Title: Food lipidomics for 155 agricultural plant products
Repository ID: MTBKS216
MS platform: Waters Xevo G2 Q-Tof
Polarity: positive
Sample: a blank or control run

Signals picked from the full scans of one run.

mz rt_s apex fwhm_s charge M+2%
226.195 410 1.3e2 2 - -
209.081 410 2.8e2 3 - -
188.205 410 2.8e2 1 - -
129.104 410 1.9e2 1 - -
171.153 411 2.4e2 3 - -
280.163 411 1.9e2 2 - -
279.160 411 5.3e2 4 - -
427.373 411 2.0e2 4 - -
130.052 411 3.5e2 2 - -
151.121 411 2.4e2 3 - -
169.138 411 2.3e2 1 - -
372.319 411 1.4e2 3 - -
906.262 411 4.2e2 3 1 -
241.204 411 3.4e2 3 - -
419.317 411 1.8e2 5 - -
183.102 411 1.5e2 2 - -
199.172 412 3.4e2 1 - -
129.100 412 4.2e2 1 - -
189.961 412 2.2e2 1 - -
371.311 412 1.6e2 2 - -
156.109 412 1.3e2 2 - -
392.294 412 2.6e2 3 - -
690.496 413 3.3e2 1 - -
695.463 413 2.1e2 1 - -
712.506 413 1.6e2 1 - -
909.269 413 1.5e2 2 1 -
139.124 413 1.7e2 3 - -
338.328 413 3.6e2 3 - -
207.162 413 2.9e2 2 - -
207.154 414 5.1e2 2 - -
871.577 414 1.8e2 1 - -
219.174 414 1.8e2 3 - -
173.079 414 1.2e2 2 - -
712.480 415 2.0e2 5 - -
209.085 415 1.8e2 3 - -
171.144 415 5.5e2 2 - -
427.365 415 2.0e2 1 - -
251.128 415 1.9e2 4 - -
129.099 415 3.3e2 1 - -
280.158 415 1.7e2 3 - -
199.093 415 1.4e2 2 - -
157.098 415 1.3e2 3 - -
139.128 416 1.9e2 2 - -
171.103 416 1.7e2 2 - -
153.128 416 1.5e2 2 - -
338.342 416 4.5e2 2 - -
130.056 416 1.6e2 2 - -
183.105 417 1.4e2 2 - -
131.035 417 1.4e2 3 - -
167.037 417 4.2e2 3 - -
129.103 417 2.1e2 3 - -
279.157 417 5.1e2 3 - -
183.143 417 2.3e2 2 - -
129.106 417 2.2e2 2 - -
118.088 417 1.3e2 2 - -
690.505 417 2.1e2 4 - -
195.127 418 2.2e2 2 - -
847.293 418 5.1e2 4 - -
849.290 418 3.1e2 2 - -
413.266 418 2.8e2 3 - -
213.149 418 1.5e2 2 - -
190.965 418 3.9e2 3 - -
688.497 418 1.2e2 3 - -
169.131 419 2.2e2 1 - -
209.095 419 1.5e2 2 - -
130.047 419 1.7e2 2 - -
171.145 420 4.6e2 3 - -
847.278 420 3.0e2 3 - -
155.109 420 2.4e2 1 - -
198.157 420 1.7e2 2 - -
279.098 420 1.6e2 1 - -
209.078 420 1.4e2 1 - -
695.461 420 1.3e2 2 - -
392.291 420 4.9e2 6 - -
429.251 420 2.4e2 1 - -
156.109 420 1.7e2 3 - -
207.158 421 3.5e2 2 - -
209.089 421 2.4e2 1 - -
191.070 421 1.5e2 2 - -
428.378 421 1.4e2 3 - -
199.167 421 2.1e2 2 - -
691.515 421 1.8e2 3 - -
142.940 421 1.4e2 5 - -
139.048 421 1.3e2 1 - -
419.323 421 1.2e2 3 - -
712.489 422 2.4e2 1 - -
243.019 422 1.6e2 3 - -
199.002 422 1.4e2 2 - -
183.142 422 3.6e2 2 - -
846.314 422 2.1e2 2 - -
219.178 422 2.0e2 6 - -
150.029 422 1.3e2 3 - -
217.105 422 1.4e2 3 - -
157.132 422 2.6e2 2 - -
130.050 422 2.4e2 5 - -
427.385 422 1.7e2 2 - -
197.001 422 1.4e2 1 - -
153.129 423 1.4e2 3 - -
267.156 423 1.3e2 3 - -
234.061 423 2.9e2 2 - -
